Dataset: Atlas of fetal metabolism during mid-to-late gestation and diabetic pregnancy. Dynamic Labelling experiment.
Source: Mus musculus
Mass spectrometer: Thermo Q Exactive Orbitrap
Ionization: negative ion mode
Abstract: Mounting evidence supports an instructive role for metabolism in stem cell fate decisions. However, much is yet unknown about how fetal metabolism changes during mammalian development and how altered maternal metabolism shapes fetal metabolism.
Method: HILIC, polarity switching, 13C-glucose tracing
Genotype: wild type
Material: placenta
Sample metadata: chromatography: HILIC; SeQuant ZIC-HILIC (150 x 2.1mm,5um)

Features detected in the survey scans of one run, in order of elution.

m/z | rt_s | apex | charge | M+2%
158.907 | 1024 | 2.9e4 | - | -
264.908 | 1024 | 2.2e4 | - | -
363.866 | 1024 | 2.0e4 | - | -
180.960 | 1024 | 1.7e4 | - | -
406.880 | 1024 | 1.5e4 | - | -
629.902 | 1024 | 1.4e4 | - | -
234.885 | 1024 | 1.1e4 | - | -
286.890 | 1024 | 1.1e4 | - | -
313.014 | 1024 | 8.6e3 | - | -
272.921 | 1028 | 1.7e4 | - | -
588.787 | 1028 | 1.6e4 | - | -
293.919 | 1028 | 1.5e4 | - | -
118.950 | 1028 | 1.2e4 | - | -
201.076 | 1028 | 9.4e3 | - | -
295.906 | 1028 | 9.1e3 | - | -
240.949 | 1031 | 3.2e4 | - | -
343.869 | 1031 | 3.1e4 | - | -
157.908 | 1031 | 1.9e4 | - | -
426.974 | 1031 | 1.6e4 | - | -
417.179 | 1031 | 1.0e4 | - | -
328.167 | 1031 | 8.4e3 | - | -
146.986 | 1031 | 7.4e3 | - | -
417.974 | 1034 | 5.8e4 | - | -
360.887 | 1034 | 2.3e4 | - | -
543.789 | 1034 | 1.0e4 | - | -
94.028 | 1034 | 6.4e3 | - | -
156.102 | 1038 | 9.8e3 | - | -
377.982 | 1041 | 8.4e4 | - | -
209.090 | 1041 | 2.1e4 | - | -
396.851 | 1041 | 2.0e4 | - | -
442.831 | 1041 | 2.0e4 | - | -
340.908 | 1041 | 1.9e4 | - | -
125.023 | 1041 | 8.2e3 | - | -
269.103 | 1041 | 7.1e3 | - | -
355.877 | 1044 | 2.9e4 | - | -
323.873 | 1044 | 1.6e4 | - | -
305.215 | 1044 | 1.2e4 | - | -
150.001 | 1044 | 8.3e3 | - | -
300.916 | 1048 | 3.6e4 | - | -
670.735 | 1048 | 1.2e4 | - | -
352.003 | 1048 | 9.9e3 | - | -
99.007 | 1048 | 7.9e3 | - | -
526.817 | 1048 | 7.4e3 | - | -
542.790 | 1051 | 2.0e4 | - | -
582.782 | 1051 | 1.7e4 | - | -
429.837 | 1051 | 1.0e4 | - | -
686.710 | 1051 | 8.1e3 | - | -
400.840 | 1051 | 7.9e3 | - | -
312.010 | 1055 | 1.1e5 | - | -
266.929 | 1055 | 4.5e4 | - | -
483.946 | 1055 | 4.1e4 | - | -
296.907 | 1055 | 1.5e4 | - | -
482.823 | 1058 | 4.8e4 | 1 | -
158.943 | 1058 | 1.3e4 | - | -
325.184 | 1058 | 1.0e4 | - | -
382.864 | 1061 | 5.3e4 | 1 | -
460.842 | 1061 | 1.9e4 | - | -
290.888 | 1061 | 1.7e4 | - | -
163.962 | 1061 | 8.1e3 | - | -
522.816 | 1065 | 1.4e4 | - | -
426.857 | 1065 | 1.3e4 | - | -
321.011 | 1068 | 3.2e4 | - | -
156.894 | 1068 | 1.3e4 | - | -
411.831 | 1068 | 1.2e4 | - | -
146.986 | 1068 | 9.0e3 | - | -
260.929 | 1072 | 2.3e4 | - | -
159.893 | 1075 | 1.3e4 | - | -
166.047 | 1075 | 9.2e3 | - | -
162.892 | 1079 | 1.9e4 | - | -
325.893 | 1079 | 1.6e4 | - | -
425.852 | 1079 | 1.6e4 | - | -
160.891 | 1079 | 1.5e4 | - | -
105.935 | 1079 | 1.2e4 | - | -
125.023 | 1079 | 7.9e3 | - | -
158.892 | 1079 | 7.8e3 | - | -
153.091 | 1079 | 7.7e3 | - | -
156.102 | 1082 | 8.8e3 | - | -
297.916 | 1082 | 8.8e3 | - | -
99.008 | 1082 | 8.8e3 | - | -
178.902 | 1085 | 2.9e4 | - | -
196.909 | 1085 | 2.8e4 | - | -
116.931 | 1085 | 1.4e4 | - | -
133.990 | 1085 | 9.6e3 | - | -
116.070 | 1085 | 9.5e3 | - | -
114.933 | 1089 | 1.3e5 | - | -
274.880 | 1089 | 2.4e4 | - | -
350.860 | 1089 | 2.3e4 | - | -
276.932 | 1089 | 1.4e4 | - | -
224.082 | 1089 | 1.1e4 | - | -
420.853 | 1089 | 9.8e3 | - | -
274.925 | 1089 | 9.5e3 | - | -
192.910 | 1092 | 1.2e5 | - | -
303.911 | 1092 | 1.5e4 | - | -
432.826 | 1092 | 1.2e4 | - | -
277.900 | 1092 | 8.7e3 | - | -
196.902 | 1095 | 9.1e4 | - | -
116.923 | 1095 | 2.0e4 | - | -
194.895 | 1095 | 1.5e4 | - | -
116.933 | 1095 | 1.1e4 | - | -
629.903 | 1095 | 9.4e3 | - | -
270.888 | 1095 | 9.0e3 | - | -
396.850 | 1095 | 9.0e3 | - | -
164.894 | 1095 | 8.3e3 | - | -
161.893 | 1095 | 8.2e3 | - | -
118.926 | 1099 | 6.8e4 | - | -
488.829 | 1099 | 1.1e4 | - | -
292.891 | 1099 | 1.1e4 | - | -
195.050 | 1099 | 8.6e3 | - | -
273.883 | 1102 | 5.9e4 | - | -
520.807 | 1102 | 2.2e4 | - | -
156.920 | 1102 | 1.7e4 | - | -
176.894 | 1105 | 3.6e4 | - | -
342.872 | 1105 | 3.1e4 | - | -
138.909 | 1105 | 1.8e4 | - | -
194.914 | 1105 | 1.7e4 | - | -
177.902 | 1105 | 1.4e4 | - | -
558.765 | 1105 | 1.3e4 | - | -
255.039 | 1105 | 1.1e4 | - | -
163.112 | 1105 | 9.4e3 | - | -
480.832 | 1105 | 7.3e3 | - | -
276.900 | 1109 | 7.2e4 | - | -
116.932 | 1109 | 1.9e4 | - | -
244.874 | 1109 | 1.9e4 | - | -
194.912 | 1109 | 1.5e4 | - | -
356.875 | 1109 | 1.3e4 | - | -
351.858 | 1109 | 1.2e4 | - | -
358.880 | 1109 | 1.0e4 | - | -
434.862 | 1109 | 9.1e3 | - | -
416.852 | 1112 | 4.2e4 | - | -
197.902 | 1112 | 1.0e4 | - | -
284.867 | 1112 | 9.6e3 | - | -
325.183 | 1115 | 8.4e3 | - | -
94.028 | 1115 | 7.8e3 | - | -
316.892 | 1118 | 6.7e4 | - | -
340.867 | 1118 | 1.2e4 | - | -
400.840 | 1118 | 1.2e4 | - | -
675.900 | 1118 | 1.0e4 | - | -
476.818 | 1122 | 3.8e4 | - | -
380.874 | 1122 | 9.7e3 | - | -
358.847 | 1125 | 1.5e4 | - | -
492.792 | 1125 | 1.2e4 | - | -
385.860 | 1128 | 2.3e4 | - | -
136.890 | 1128 | 1.4e4 | - | -
108.044 | 1128 | 8.6e3 | - | -
279.906 | 1128 | 8.6e3 | - | -
184.108 | 1128 | 7.1e3 | - | -
378.856 | 1132 | 1.3e4 | - | -
136.039 | 1132 | 1.0e4 | - | -
97.028 | 1132 | 8.9e3 | - | -
150.001 | 1132 | 6.8e3 | - | -
116.923 | 1135 | 1.6e4 | - | -
458.806 | 1135 | 1.1e4 | - | -
380.861 | 1135 | 8.3e3 | - | -
260.129 | 1135 | 7.9e3 | - | -
134.893 | 1138 | 4.0e4 | - | -
354.921 | 1138 | 1.1e4 | - | -
118.941 | 1138 | 1.1e4 | - | -
394.859 | 1138 | 9.7e3 | - | -
121.051 | 1138 | 9.3e3 | - | -
186.160 | 1142 | 1.4e4 | - | -
336.898 | 1142 | 1.3e4 | - | -
570.810 | 1145 | 9.0e3 | - | -
250.918 | 1148 | 9.5e3 | - | -
598.759 | 1148 | 7.7e3 | - | -
392.834 | 1151 | 2.9e4 | - | -
208.933 | 1151 | 1.5e4 | - | -
274.892 | 1151 | 6.8e3 | - | -
356.865 | 1155 | 1.2e4 | - | -
259.920 | 1158 | 8.3e3 | - | -
323.873 | 1158 | 7.3e3 | - | -
103.039 | 1161 | 1.0e4 | - | -
434.862 | 1161 | 7.6e3 | - | -
294.911 | 1165 | 1.2e5 | - | -
454.837 | 1165 | 1.8e4 | - | -
264.908 | 1165 | 9.4e3 | - | -
146.986 | 1165 | 9.2e3 | - | -
297.916 | 1165 | 8.1e3 | - | -
480.833 | 1165 | 7.5e3 | - | -
376.859 | 1171 | 1.5e5 | 1 | -
438.823 | 1171 | 8.7e3 | - | -
464.811 | 1171 | 8.7e3 | - | -
213.149 | 1171 | 8.1e3 | - | -
338.863 | 1175 | 1.6e4 | - | -
250.918 | 1175 | 8.4e3 | - | -
103.002 | 1175 | 7.8e3 | - | -
596.764 | 1178 | 8.7e3 | - | -
135.029 | 1178 | 7.4e3 | - | -
336.867 | 1181 | 1.6e5 | - | -
569.936 | 1181 | 1.6e4 | - | -
397.837 | 1181 | 1.3e4 | - | -
436.839 | 1181 | 1.0e4 | - | -
141.054 | 1181 | 7.4e3 | - | -
354.877 | 1185 | 1.3e5 | - | -
574.781 | 1185 | 1.3e4 | - | -
319.898 | 1185 | 1.2e4 | - | -
153.091 | 1185 | 8.5e3 | - | -
116.070 | 1188 | 8.6e3 | - | -
120.044 | 1188 | 8.2e3 | - | -
458.851 | 1191 | 1.2e4 | - | -
386.181 | 1191 | 8.0e3 | - | -
